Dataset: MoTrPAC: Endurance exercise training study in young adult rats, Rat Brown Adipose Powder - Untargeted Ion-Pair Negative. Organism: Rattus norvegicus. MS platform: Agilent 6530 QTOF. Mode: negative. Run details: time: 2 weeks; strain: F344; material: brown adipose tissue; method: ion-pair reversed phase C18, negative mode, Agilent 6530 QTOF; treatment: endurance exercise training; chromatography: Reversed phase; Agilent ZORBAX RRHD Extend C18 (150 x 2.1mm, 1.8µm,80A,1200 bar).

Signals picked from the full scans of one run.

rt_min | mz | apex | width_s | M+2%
12.05 | 346.055 | 2.3e3 | 43 | -
12.07 | 826.787 | 5.3e3 | 32 | -
12.09 | 656.831 | 8.0e3 | 32 | -
12.09 | 401.899 | 7.2e3 | 37 | -
12.09 | 1166.698 | 2.6e3 | 21 | -
12.10 | 432.271 | 6.4e3 | 9 | -
12.10 | 141.017 | 3.9e3 | 8 | -
12.10 | 305.023 | 2.1e3 | 23 | -
12.12 | 387.026 | 3.1e3 | 15 | -
12.12 | 143.992 | 2.7e3 | 24 | -
12.12 | 1075.702 | 2.4e3 | 6 | -
12.12 | 390.002 | 2.1e3 | 6 | -
12.14 | 381.011 | 5.3e3 | 13 | -
12.14 | 463.018 | 4.0e3 | 28 | -
12.14 | 465.988 | 3.2e3 | 9 | -
12.15 | 299.007 | 6.6e3 | 11 | -
12.15 | 222.953 | 5.6e3 | 9 | -
12.15 | 383.985 | 3.5e3 | 9 | -
12.15 | 770.198 | 3.0e3 | 6 | -
12.15 | 456.997 | 2.6e3 | 8 | -
12.15 | 984.707 | 2.3e3 | 19 | -
12.17 | 858.132 | 8.2e3 | 6 | 17
12.17 | 219.978 | 7.8e3 | 11 | -
12.17 | 374.994 | 4.0e3 | 8 | -
12.17 | 644.798 | 3.2e3 | 12 | -
12.17 | 937.093 | 2.9e3 | 6 | -
12.17 | 889.060 | 2.7e3 | 5 | -
12.17 | 959.075 | 2.4e3 | 6 | -
12.17 | 474.842 | 2.2e3 | 11 | -
12.19 | 301.982 | 2.8e3 | 15 | -
12.20 | 395.882 | 7.5e3 | 14 | -
12.20 | 565.838 | 5.4e3 | 23 | -
12.20 | 480.860 | 4.5e3 | 21 | -
12.20 | 559.820 | 2.9e3 | 12 | -
12.20 | 729.775 | 2.8e3 | 16 | -
12.20 | 377.967 | 2.4e3 | 8 | -
12.20 | 243.899 | 2.2e3 | 12 | -
12.20 | 899.730 | 2.0e3 | 15 | -
12.22 | 310.905 | 5.0e3 | 22 | -
12.22 | 814.753 | 2.5e3 | 14 | -
